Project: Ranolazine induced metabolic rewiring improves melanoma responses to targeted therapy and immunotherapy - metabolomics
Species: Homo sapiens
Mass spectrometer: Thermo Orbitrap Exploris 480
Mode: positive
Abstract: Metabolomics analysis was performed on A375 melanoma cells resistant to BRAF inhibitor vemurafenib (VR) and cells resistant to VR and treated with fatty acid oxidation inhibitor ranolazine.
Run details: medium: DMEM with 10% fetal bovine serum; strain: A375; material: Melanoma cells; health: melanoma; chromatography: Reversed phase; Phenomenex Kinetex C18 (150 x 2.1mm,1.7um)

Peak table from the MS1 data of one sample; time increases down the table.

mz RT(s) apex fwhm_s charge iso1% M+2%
452.314 118 1.1e5 5 - - -
222.146 118 1.0e5 1 - - -
225.149 118 9.6e4 9 - - -
241.144 118 8.9e4 11 - - -
790.559 118 8.3e4 8 - - -
201.148 118 7.6e4 1 - - -
180.990 118 7.0e4 9 - - -
726.560 118 6.7e4 4 - - -
307.152 118 6.0e4 5 - - -
129.066 118 5.3e4 2 - - -
123.117 118 5.1e4 3 - - -
290.269 119 6.1e5 2 1 21 -
200.165 119 4.6e5 2 - - -
318.300 119 3.5e5 2 - - -
393.740 119 2.9e5 5 - - -
99.014 119 2.4e5 5 - - -
329.280 119 2.4e5 1 - - -
384.296 119 2.1e5 2 - - -
471.142 119 2.0e5 1 - - -
389.251 119 2.0e5 2 - - -
345.154 119 1.8e5 1 - - -
265.201 119 1.7e5 1 - - -
367.269 119 1.7e5 1 - - -
318.191 119 1.5e5 2 - - -
438.298 119 1.1e5 3 - - -
287.184 119 9.8e4 2 - - -
269.175 119 8.4e4 6 - - -
610.184 119 8.2e4 14 - - -
174.953 119 8.0e4 11 - - -
413.756 119 7.2e4 3 - - -
432.258 119 6.6e4 3 - - -
285.170 119 6.3e4 6 - - -
409.327 119 4.9e4 2 - - -
172.006 119 4.8e4 2 - - -
496.340 119 6.5e5 4 1 34 -
171.149 119 5.0e5 90 - - -
266.173 119 4.9e5 1 - - -
227.183 119 3.2e5 2 - - -
414.333 119 2.4e5 1 - - -
119.014 119 2.1e5 9 - - -
110.520 119 2.0e5 9 - - -
367.173 119 1.4e5 2 - - -
110.519 119 1.3e5 7 - - -
420.258 119 1.3e5 4 - - -
207.124 119 1.1e5 2 - - -
152.995 119 9.9e4 6 - - -
198.185 119 8.7e4 1 - - -
123.081 119 7.9e4 13 - - -
769.557 119 6.9e4 4 - - -
110.522 119 8.4e5 8 - - -
186.222 119 7.5e5 2 1 14 -
369.264 119 2.6e5 2 - - -
362.217 119 1.7e5 3 - - -
181.122 119 1.3e5 12 - - -
69.045 119 1.0e5 8 - - -
253.144 119 9.4e4 7 - - -
135.080 119 7.9e4 1 - - -
139.112 119 7.7e4 2 - - -
371.316 119 7.6e4 7 - - -
152.016 119 7.0e4 2 - - -
110.023 119 7.0e4 2 - - -
730.595 119 6.6e4 5 - - -
374.217 119 5.9e4 2 - - -
422.311 119 7.5e5 2 1 19 -
407.756 119 6.2e5 5 2 54 -
254.248 119 3.5e5 2 - - -
90.008 119 3.2e5 4 - - -
151.112 119 3.0e5 4 - - -
334.295 119 2.1e5 2 - - -
87.081 119 1.5e5 3 - - -
443.241 119 1.4e5 1 - - -
99.055 119 1.2e5 69 - - -
431.756 119 1.2e5 4 - - -
241.180 119 9.2e4 5 - - -
526.314 119 8.9e4 4 - - -
615.409 119 8.4e4 5 - - -
327.180 119 7.7e4 3 - - -
357.301 119 7.4e4 1 - - -
154.967 119 7.4e4 11 - - -
157.050 119 7.2e4 2 - - -
722.513 119 6.9e4 2 - - -
165.127 119 5.3e4 4 - - -
400.748 120 1.3e5 4 2 76 -
199.180 120 1.3e5 20 - - -
126.972 120 1.2e5 8 - - -
526.293 120 1.2e5 2 - - -
297.168 120 9.8e4 2 - - -
177.149 120 6.7e4 1 - - -
110.009 120 5.1e4 3 - - -
343.286 120 7.1e5 4 - - -
269.102 120 5.0e5 3 1 18 -
113.071 120 2.0e5 2 - - -
502.293 120 1.6e5 3 - - -
755.539 120 1.5e5 4 - - -
394.242 120 1.4e5 5 - - -
419.756 120 1.4e5 2 - - -
257.175 120 1.4e5 1 - - -
415.261 120 1.1e5 4 2 44 -
702.544 120 1.0e5 4 - - -
197.154 120 8.5e4 7 - - -
149.988 120 8.3e4 6 - - -
84.733 120 4.9e4 1 - - -
84.510 120 5.9e5 4 - - -
375.144 120 4.5e5 1 - - -
118.528 120 3.4e5 9 - - -
420.764 120 2.8e5 4 2 55 -
406.748 120 2.8e5 5 2 51 -
392.170 120 2.7e5 1 - - -
352.291 120 2.4e5 4 2 54 -
397.126 120 1.9e5 1 - - -
614.405 120 1.8e5 6 - - -
806.568 120 1.5e5 4 - - -
781.556 120 1.4e5 5 - - -
205.017 120 1.3e5 4 - - -
293.196 120 1.3e5 2 - - -
163.991 120 1.2e5 4 - - -
728.521 120 1.1e5 5 - - -
87.177 120 8.2e4 4 - - -
752.559 120 7.9e4 5 - - -
693.563 120 7.7e4 3 - - -
794.569 120 7.6e4 4 - - -
301.201 120 6.9e4 1 - - -
768.553 120 1.1e5 5 - - -
258.170 120 7.8e4 3 - - -
760.540 120 7.4e4 4 - - -
298.274 121 3.6e5 2 - - -
480.345 121 3.2e5 6 - - -
370.355 121 1.7e5 15 - - -
232.191 121 1.4e5 1 - - -
200.237 121 1.2e5 1 - - -
387.110 121 7.0e5 3 - - -
207.038 121 4.7e5 2 - - -
248.566 121 4.2e5 2 - - -
249.064 121 4.0e5 3 2 47 -
417.202 121 3.6e5 3 - - -
399.111 121 2.4e5 3 - - -
779.407 121 2.0e5 3 - - -
94.044 121 8.4e5 2 - - -
127.039 121 8.3e5 2 - - -
81.703 121 8.1e5 2 - - -
390.191 121 8.1e5 2 - - -
418.186 121 7.9e5 2 1 29 -
743.754 121 6.7e5 2 - - -
656.416 121 6.3e5 2 - - -
792.591 121 6.2e5 8 1 55 -
705.581 121 5.7e5 5 - - -
217.086 121 5.7e5 1 - - -
564.683 121 5.2e5 2 - - -
768.590 121 5.1e5 3 - - -
82.253 121 5.0e5 2 - - -
87.044 121 4.5e5 1 - - -
111.796 121 4.5e5 1 - - -
743.253 121 4.3e5 2 - - -
95.283 121 4.1e5 2 - - -
82.695 121 4.0e5 2 - - -
181.101 121 3.9e5 1 - - -
145.065 121 3.8e5 2 - - -
923.322 121 3.8e5 2 2 178 -
737.393 121 3.6e5 2 2 79 -
731.607 121 3.6e5 10 - - -
692.559 121 3.5e5 7 - - -
729.591 121 3.5e5 7 - - -
458.254 121 3.5e5 2 - - -
175.075 121 3.4e5 2 - - -
422.157 121 3.3e5 2 - - -
736.577 121 3.1e5 9 - - -
716.560 121 3.1e5 3 - - -
233.081 121 3.0e5 1 - - -
99.044 121 3.0e5 2 - - -
771.210 121 2.9e5 2 - - -
82.751 121 2.9e5 2 - - -
288.290 121 2.7e5 2 - - -
718.539 121 2.6e5 5 - - -
385.111 121 2.6e5 3 - - -
796.585 121 2.6e5 9 - - -
90.039 121 2.6e5 2 - - -
280.264 121 2.6e5 2 - - -
94.043 121 2.5e5 2 - - -
717.591 121 2.4e5 9 - - -
219.102 121 2.4e5 2 - - -
385.611 121 2.3e5 2 - - -
279.087 121 2.3e5 2 - - -
94.295 121 2.2e5 2 - - -
495.098 121 2.2e5 1 - - -
237.112 121 1.9e5 2 - - -
834.602 121 7.8e5 7 - - -
720.554 121 7.4e5 12 1 44 -
188.092 121 6.7e5 2 - - -
83.049 121 6.3e5 2 - - -
718.575 121 6.3e5 10 1 43 -
105.033 121 6.3e5 2 - - -
145.050 121 6.2e5 2 - - -
357.133 121 5.2e5 3 - - -
107.048 121 4.9e5 2 - - -
766.575 121 4.5e5 3 1 51 -
236.556 121 4.0e5 3 - - -
97.029 121 3.5e5 2 - - -
397.325 121 3.5e5 10 - - -
105.034 121 3.1e5 2 - - -
795.609 121 2.9e5 9 - - -
446.217 121 2.9e5 2 - - -
957.976 121 2.7e5 2 - - -
454.071 121 2.5e5 2 - - -
97.514 121 2.4e5 19 - - -
757.558 121 2.0e5 6 - - -
195.080 121 1.7e5 1 - - -
798.602 121 1.7e5 11 - - -
227.200 121 1.6e5 2 - - -
765.898 122 8.6e5 2 2 106 -
228.053 122 5.7e5 4 - - -
564.182 122 4.2e5 2 - - -
427.187 122 3.3e5 2 - - -
944.967 122 3.1e5 2 2 93 -
339.123 122 3.0e5 1 - - -
764.890 122 2.8e5 2 2 102 -
186.131 122 2.7e5 8 - - -
226.553 122 2.4e5 2 - - -
473.228 122 2.3e5 2 - - -
419.181 122 2.3e5 2 - - -
195.043 122 2.0e5 3 - - -
756.554 122 2.0e5 14 - - -
268.578 122 1.6e5 3 - - -
690.544 122 1.5e5 8 - - -
184.073 122 1.5e5 4 - - -
214.180 122 9.2e5 2 - - -
783.572 122 8.7e5 15 - - -
522.356 122 6.1e5 4 - - -
420.202 122 5.1e5 2 - - -
174.530 122 3.4e5 3 - - -
751.882 122 3.1e5 2 - - -
384.139 122 2.8e5 2 - - -
771.573 122 2.6e5 2 - - -
840.466 122 2.2e5 2 - - -
812.214 122 2.2e5 2 - - -
745.593 122 1.7e5 8 - - -
778.575 122 1.4e5 9 - - -
788.607 122 1.0e6 9 1 20 -
84.510 122 8.6e5 2 - - -
443.218 122 5.7e5 1 - - -
836.617 122 5.2e5 7 1 51 -
416.207 122 4.3e5 3 - - -
778.905 122 3.9e5 2 - - -
835.605 122 3.4e5 11 - - -
644.416 122 2.6e5 1 - - -
387.611 122 2.4e5 3 - - -
580.361 122 2.3e5 3 - - -
228.551 122 1.9e5 3 - - -
155.974 122 1.6e5 1 - - -
333.088 123 6.7e5 3 - - -
657.252 123 5.0e5 1 - - -
207.038 123 4.7e5 1 - - -
459.074 123 3.5e5 4 - - -
242.011 123 2.0e5 4 - - -
353.230 123 9.5e5 2 - - -
711.372 123 7.8e5 2 1 53 -
313.237 123 7.5e5 2 1 27 -
87.092 123 6.0e5 2 - - -
294.155 123 5.4e5 2 - - -
203.091 123 5.2e5 2 - - -
101.071 123 5.1e5 2 - - -
157.050 123 5.1e5 2 - - -
441.202 123 4.5e5 3 - - -
445.233 123 4.3e5 1 - - -
780.552 123 3.5e5 11 - - -
115.050 123 3.3e5 1 - - -
743.309 123 2.5e5 1 - - -
448.196 123 2.0e5 1 - - -
526.293 123 1.8e5 2 - - -
572.811 123 1.7e5 1 - - -
117.066 123 1.4e5 4 - - -
388.278 123 1.3e5 1 - - -
586.827 123 2.6e5 4 2 84 -
90.008 123 2.5e5 1 - - -
213.600 123 1.9e5 2 - - -
195.138 123 1.7e5 2 - - -
203.085 123 1.6e5 2 - - -
211.133 123 1.4e5 1 - - -
230.175 123 1.3e5 2 - - -
288.253 123 1.3e5 2 - - -
167.999 123 1.0e5 8 - - -
156.991 123 1.0e5 3 - - -
318.300 123 5.2e5 2 - - -
744.590 123 3.3e5 9 - - -
392.288 123 2.3e5 8 - - -
99.014 123 2.1e5 2 - - -
806.568 123 1.7e5 8 - - -
270.279 123 1.5e5 4 - - -
502.293 123 1.5e5 7 - - -
693.563 123 1.2e5 5 - - -
718.594 123 1.2e5 2 - - -
822.601 123 1.1e5 6 - - -
271.190 123 1.1e5 2 - - -
322.186 123 1.1e5 2 - - -
200.165 123 1.0e5 5 - - -
84.510 124 8.9e5 7 - - -
482.324 124 7.4e5 3 - - -
744.554 124 4.6e5 12 1 46 -
794.606 124 4.2e5 11 - - -
81.395 124 4.1e5 12 - - -
84.621 124 4.0e5 12 - - -
84.286 124 3.7e5 12 - - -
87.401 124 3.6e5 5 - - -
524.371 124 3.3e5 5 1 34 -
130.522 124 3.1e5 11 - - -
225.196 124 2.8e5 1 - - -
812.613 124 2.5e5 11 - - -
78.175 124 2.2e5 11 - - -
235.190 124 2.1e5 2 - - -
195.993 124 1.9e5 11 - - -
186.149 124 1.8e5 8 - - -
77.999 124 1.6e5 5 - - -
84.398 124 1.6e5 12 - - -
269.211 124 1.6e5 7 - - -
81.507 124 1.6e5 12 - - -
742.575 124 1.5e5 3 - - -
199.169 124 1.5e5 3 - - -
87.512 124 1.5e5 12 - - -
818.606 124 1.4e5 10 - - -
223.096 124 1.3e5 2 - - -
78.505 124 1.3e5 8 - - -
87.177 124 1.2e5 10 - - -
100.510 124 1.1e5 7 - - -
82.953 124 1.1e5 7 - - -
131.974 124 1.0e5 9 - - -
719.543 124 1.0e5 5 - - -
764.598 124 9.9e4 6 - - -
271.227 124 9.8e4 7 - - -
780.589 124 9.0e4 11 - - -
268.264 124 9.0e4 4 - - -
357.301 124 8.1e4 5 - - -
798.540 124 7.4e4 5 - - -
279.217 124 7.1e4 1 - - -
117.102 124 6.4e4 3 - - -
144.066 124 5.3e4 3 - - -
434.339 124 4.9e5 6 1 23 -
149.023 124 2.9e5 2 - - -
99.512 124 2.1e5 9 - - -
781.556 124 1.7e5 10 - - -
136.022 124 1.5e5 2 - - -
126.972 124 9.3e4 6 - - -
75.055 124 8.4e4 2 - - -
84.733 124 7.1e4 7 - - -
102.055 124 6.4e4 2 - - -
178.991 124 6.0e4 2 - - -
302.305 124 6.3e5 2 1 18 -
408.759 124 1.6e5 8 - - -
257.172 124 1.3e5 1 - - -
116.524 124 1.0e5 8 - - -
760.549 124 8.8e4 6 - - -
406.758 124 6.7e4 11 - - -
664.528 124 6.7e4 4 - - -
157.122 124 6.4e4 2 - - -
296.146 124 5.7e4 2 - - -
90.507 124 2.8e5 5 - - -
374.160 124 2.2e5 1 - - -
407.250 124 2.1e5 10 - - -
69.070 124 2.1e5 1 - - -
261.110 124 2.0e5 2 - - -
111.522 124 1.8e5 4 - - -
163.075 124 1.4e5 2 - - -
500.379 124 1.3e5 2 - - -
272.222 124 1.2e5 1 - - -
239.128 124 1.1e5 3 - - -
115.964 124 8.4e4 2 - - -
391.284 125 8.1e5 13 - - -
421.266 125 2.2e5 17 - - -
258.279 125 2.1e5 2 - - -
346.165 125 2.0e5 1 - - -
119.014 125 1.9e5 8 - - -
813.621 125 1.4e5 6 - - -
702.544 125 1.3e5 11 - - -
329.138 125 1.3e5 1 - - -
210.185 125 1.1e5 1 - - -
223.169 125 9.9e4 4 - - -
431.095 125 8.3e4 1 - - -
759.039 125 7.9e4 2 - - -
799.605 125 7.5e4 7 - - -
428.771 125 7.2e4 16 - - -
157.013 125 6.3e4 5 - - -
179.064 125 6.1e4 14 - - -
709.548 125 5.7e4 5 - - -
804.552 125 5.3e4 2 - - -
774.533 125 4.8e4 2 - - -
250.178 125 8.2e5 2 1 14 -
109.023 125 6.8e5 28 - - -
393.740 125 3.9e5 16 2 62 -
211.169 125 3.4e5 2 - - -
174.128 125 3.2e5 64 - - -
193.159 125 2.7e5 2 - - -
175.148 125 1.7e5 2 - - -
760.540 125 1.0e5 9 - - -
229.180 125 9.5e4 2 - - -
149.988 125 9.0e4 5 - - -
242.248 125 8.4e4 2 - - -
717.563 125 7.9e4 11 - - -
790.539 125 7.3e4 11 - - -
401.747 125 5.8e4 4 - - -
796.613 125 5.5e4 6 - - -
142.123 125 5.3e4 3 - - -
217.034 125 4.8e4 2 - - -
